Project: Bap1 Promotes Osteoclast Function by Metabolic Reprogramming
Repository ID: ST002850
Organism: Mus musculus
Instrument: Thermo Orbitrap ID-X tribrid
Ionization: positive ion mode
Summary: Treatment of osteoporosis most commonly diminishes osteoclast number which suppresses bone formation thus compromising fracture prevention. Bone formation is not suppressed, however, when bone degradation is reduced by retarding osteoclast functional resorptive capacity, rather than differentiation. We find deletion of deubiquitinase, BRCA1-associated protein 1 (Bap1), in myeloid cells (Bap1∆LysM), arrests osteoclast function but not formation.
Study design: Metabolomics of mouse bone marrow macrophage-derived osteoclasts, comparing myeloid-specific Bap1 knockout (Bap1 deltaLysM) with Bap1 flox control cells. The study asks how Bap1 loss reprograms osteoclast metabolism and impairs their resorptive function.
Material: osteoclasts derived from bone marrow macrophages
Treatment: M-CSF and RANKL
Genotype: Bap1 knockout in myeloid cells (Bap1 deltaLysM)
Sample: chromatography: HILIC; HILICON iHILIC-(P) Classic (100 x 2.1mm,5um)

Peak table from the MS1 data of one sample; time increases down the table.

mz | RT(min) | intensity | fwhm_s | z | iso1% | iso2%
442.839 | 14.61 | 3.5e3 | 47 | - | - | -
113.035 | 14.61 | 3.4e3 | 82 | - | - | -
119.040 | 14.61 | 3.0e3 | 51 | - | - | -
146.027 | 14.61 | 3.0e3 | 51 | - | - | -
100.076 | 14.64 | 2.8e4 | 10 | - | - | -
256.175 | 14.64 | 2.7e3 | 107 | - | - | -
139.112 | 14.64 | 2.7e3 | 14 | - | - | -
161.092 | 14.64 | 2.6e3 | 16 | - | - | -
240.143 | 14.64 | 2.6e3 | 10 | - | - | -
261.949 | 14.64 | 2.5e3 | 16 | - | - | -
137.046 | 14.67 | 2.9e3 | 16 | - | - | -
214.927 | 14.70 | 2.5e3 | 29 | - | - | -
103.054 | 14.70 | 2.3e3 | 21 | - | - | -
137.050 | 14.70 | 2.3e3 | 90 | - | - | -
227.139 | 14.70 | 2.0e3 | 25 | - | - | -
212.164 | 14.74 | 3.1e3 | 43 | - | - | -
110.096 | 14.74 | 2.7e3 | 18 | - | - | -
441.271 | 14.74 | 2.7e3 | 55 | - | - | -
119.086 | 14.77 | 3.1e3 | 53 | - | - | -
169.076 | 14.77 | 2.7e3 | 21 | - | - | -
255.159 | 14.77 | 2.4e3 | 31 | - | - | -
198.953 | 14.80 | 9.9e4 | 39 | - | - | -
111.080 | 14.80 | 6.7e3 | 23 | - | - | -
123.057 | 14.80 | 4.5e3 | 18 | - | - | -
164.082 | 14.80 | 3.8e3 | 68 | - | - | -
405.200 | 14.80 | 2.8e3 | 66 | - | - | -
197.137 | 14.80 | 2.7e3 | 21 | - | - | -
124.051 | 14.80 | 2.1e3 | 25 | - | - | -
182.118 | 14.83 | 3.3e3 | 37 | - | - | -
198.112 | 14.83 | 2.6e3 | 23 | - | - | -
125.090 | 14.83 | 2.2e3 | 16 | - | - | -
193.122 | 14.83 | 2.1e3 | 10 | - | - | -
171.113 | 14.87 | 7.0e4 | 25 | - | - | -
126.103 | 14.87 | 3.1e3 | 52 | - | - | -
210.149 | 14.87 | 2.1e3 | 17 | - | - | -
136.062 | 14.90 | 5.1e4 | 16 | - | - | -
427.378 | 14.90 | 3.7e3 | 53 | - | - | -
210.112 | 14.90 | 2.7e3 | 56 | - | - | -
167.048 | 14.90 | 2.4e3 | 12 | - | - | -
131.070 | 14.90 | 2.1e3 | 64 | - | - | -
167.107 | 14.93 | 2.9e3 | 68 | - | - | -
221.153 | 14.93 | 2.3e3 | 16 | - | - | -
146.980 | 15.00 | 1.0e5 | 33 | - | - | -
101.060 | 15.00 | 3.2e3 | 54 | - | - | -
186.124 | 15.00 | 2.7e3 | 59 | - | - | -
150.055 | 15.00 | 2.3e3 | 15 | - | - | -
180.066 | 15.03 | 3.5e3 | 101 | - | - | -
275.988 | 15.03 | 2.9e3 | 31 | - | - | -
213.095 | 15.03 | 2.7e3 | 33 | - | - | -
244.154 | 15.03 | 2.6e3 | 10 | - | - | -
181.108 | 15.03 | 2.2e3 | 12 | - | - | -
194.085 | 15.06 | 1.8e4 | 29 | - | - | -
401.247 | 15.06 | 3.5e3 | 37 | - | - | -
112.062 | 15.06 | 2.8e3 | 21 | - | - | -
121.040 | 15.06 | 2.7e3 | 37 | - | - | -
143.118 | 15.06 | 2.4e3 | 17 | - | - | -
195.113 | 15.06 | 2.2e3 | 19 | - | - | -
214.180 | 15.06 | 2.2e3 | 21 | - | - | -
167.118 | 15.09 | 3.1e3 | 53 | - | - | -
380.874 | 15.09 | 3.0e3 | 19 | - | - | -
162.103 | 15.09 | 2.9e3 | 31 | - | - | -
89.035 | 15.09 | 2.9e3 | 92 | - | - | -
167.093 | 15.09 | 2.7e3 | 14 | - | - | -
165.077 | 15.09 | 2.2e3 | 27 | - | - | -
212.102 | 15.09 | 2.1e3 | 19 | - | - | -
179.081 | 15.09 | 2.1e3 | 41 | - | - | -
99.080 | 15.09 | 2.1e3 | 19 | - | - | -
355.954 | 15.12 | 3.8e3 | 33 | - | - | -
121.065 | 15.12 | 3.4e3 | 45 | - | - | -
165.091 | 15.12 | 3.0e3 | 25 | - | - | -
440.851 | 15.12 | 2.7e3 | 19 | - | - | -
158.118 | 15.12 | 2.7e3 | 29 | - | - | -
218.949 | 15.12 | 2.4e3 | 12 | - | - | -
274.274 | 15.12 | 2.2e3 | 17 | - | - | -
456.828 | 15.12 | 2.1e3 | 21 | - | - | -
137.082 | 15.16 | 2.1e4 | 109 | - | - | -
151.097 | 15.16 | 1.2e4 | 109 | - | - | -
154.098 | 15.16 | 4.3e3 | 76 | - | - | -
96.081 | 15.16 | 2.8e3 | 25 | - | - | -
132.077 | 15.16 | 2.8e3 | 41 | - | - | -
353.207 | 15.16 | 2.7e3 | 48 | - | - | -
146.027 | 15.16 | 2.7e3 | 14 | - | - | -
441.271 | 15.16 | 2.7e3 | 21 | - | - | -
208.133 | 15.16 | 2.3e3 | 15 | - | - | -
146.980 | 15.19 | 1.3e5 | 15 | - | - | -
136.062 | 15.19 | 5.6e4 | 10 | - | - | -
194.084 | 15.19 | 1.5e4 | 15 | - | - | -
144.981 | 15.19 | 9.6e3 | 10 | - | - | -
141.114 | 15.19 | 4.7e3 | 17 | - | - | -
169.134 | 15.19 | 3.3e3 | 14 | - | - | -
161.071 | 15.19 | 3.1e3 | 25 | - | - | -
164.007 | 15.19 | 3.0e3 | 15 | - | - | -
260.915 | 15.19 | 2.8e3 | 19 | - | - | -
104.037 | 15.19 | 2.7e3 | 31 | - | - | -
460.849 | 15.19 | 2.5e3 | 19 | - | - | -
88.051 | 15.22 | 3.5e3 | 76 | - | - | -
254.175 | 15.22 | 2.6e3 | 12 | - | - | -
415.902 | 15.22 | 2.6e3 | 39 | - | - | -
109.065 | 15.28 | 4.2e3 | 60 | - | - | -
212.165 | 15.28 | 3.2e3 | 21 | - | - | -
618.790 | 15.28 | 2.7e3 | 25 | - | - | -
197.136 | 15.28 | 2.5e3 | 19 | - | - | -
538.815 | 15.28 | 2.5e3 | 25 | - | - | -
436.831 | 15.28 | 2.3e3 | 25 | - | - | -
138.103 | 15.28 | 2.2e3 | 15 | - | - | -
74.071 | 15.32 | 3.0e3 | 17 | - | - | -
202.924 | 15.35 | 7.5e3 | 17 | - | - | -
154.086 | 15.35 | 5.3e3 | 62 | - | - | -
255.159 | 15.35 | 3.4e3 | 23 | - | - | -
183.113 | 15.35 | 2.9e3 | 84 | - | - | -
169.076 | 15.35 | 2.9e3 | 27 | - | - | -
116.082 | 15.35 | 2.8e3 | 41 | - | - | -
162.066 | 15.35 | 2.2e3 | 14 | - | - | -
274.944 | 15.35 | 2.2e3 | 25 | - | - | -
168.113 | 15.38 | 2.6e3 | 17 | - | - | -
135.080 | 15.38 | 2.1e3 | 29 | - | - | -
149.023 | 15.41 | 4.1e3 | 68 | - | - | -
215.128 | 15.41 | 3.3e3 | 19 | - | - | -
432.023 | 15.41 | 2.8e3 | 12 | - | - | -
165.066 | 15.41 | 2.6e3 | 31 | - | - | -
214.180 | 15.41 | 2.4e3 | 10 | - | - | -
228.123 | 15.41 | 2.4e3 | 21 | - | - | -
167.092 | 15.41 | 2.3e3 | 17 | - | - | -
97.077 | 15.41 | 2.1e3 | 14 | - | - | -
237.148 | 15.45 | 3.5e3 | 81 | - | - | -
119.040 | 15.45 | 2.7e3 | 8 | - | - | -
382.903 | 15.48 | 3.8e3 | 19 | - | - | -
137.046 | 15.48 | 2.9e3 | 29 | - | - | -
194.085 | 15.51 | 1.4e4 | 31 | - | - | -
173.479 | 15.51 | 9.5e3 | 10 | - | - | -
130.967 | 15.51 | 3.2e3 | 58 | - | - | -
520.816 | 15.51 | 3.2e3 | 14 | - | - | -
302.884 | 15.51 | 2.9e3 | 19 | - | - | -
411.918 | 15.51 | 2.6e3 | 46 | - | - | -
74.096 | 15.54 | 6.6e4 | 39 | - | - | -
114.066 | 15.54 | 5.4e4 | 10 | - | - | -
197.117 | 15.54 | 4.2e3 | 72 | - | - | -
132.076 | 15.54 | 2.7e3 | 31 | - | - | -
167.118 | 15.54 | 2.4e3 | 17 | - | - | -
138.103 | 15.54 | 2.1e3 | 8 | - | - | -
123.117 | 15.54 | 2.1e3 | 12 | - | - | -
146.027 | 15.58 | 2.4e3 | 19 | - | - | -
640.785 | 15.58 | 2.2e3 | 15 | - | - | -
618.790 | 15.61 | 2.7e3 | 17 | - | - | -
134.118 | 15.61 | 2.2e3 | 12 | - | - | -
193.122 | 15.64 | 2.6e3 | 35 | - | - | -
202.968 | 15.70 | 2.8e3 | 35 | - | - | -
173.092 | 15.70 | 2.5e3 | 44 | - | - | -
229.199 | 15.70 | 2.3e3 | 17 | - | - | -
204.123 | 15.70 | 2.1e3 | 17 | - | - | -
171.113 | 15.74 | 6.1e4 | 37 | - | - | -
160.097 | 15.74 | 3.2e3 | 62 | - | - | -
106.065 | 15.74 | 2.6e3 | 12 | - | - | -
76.039 | 15.74 | 2.3e3 | 35 | - | - | -
111.080 | 15.77 | 5.1e3 | 8 | - | - | -
119.040 | 15.77 | 2.1e3 | 8 | - | - | -
88.112 | 15.80 | 3.6e4 | 58 | - | - | -
122.094 | 15.80 | 4.8e3 | 39 | - | - | -
177.077 | 15.80 | 2.3e3 | 12 | - | - | -
210.112 | 15.83 | 2.1e3 | 15 | - | - | -
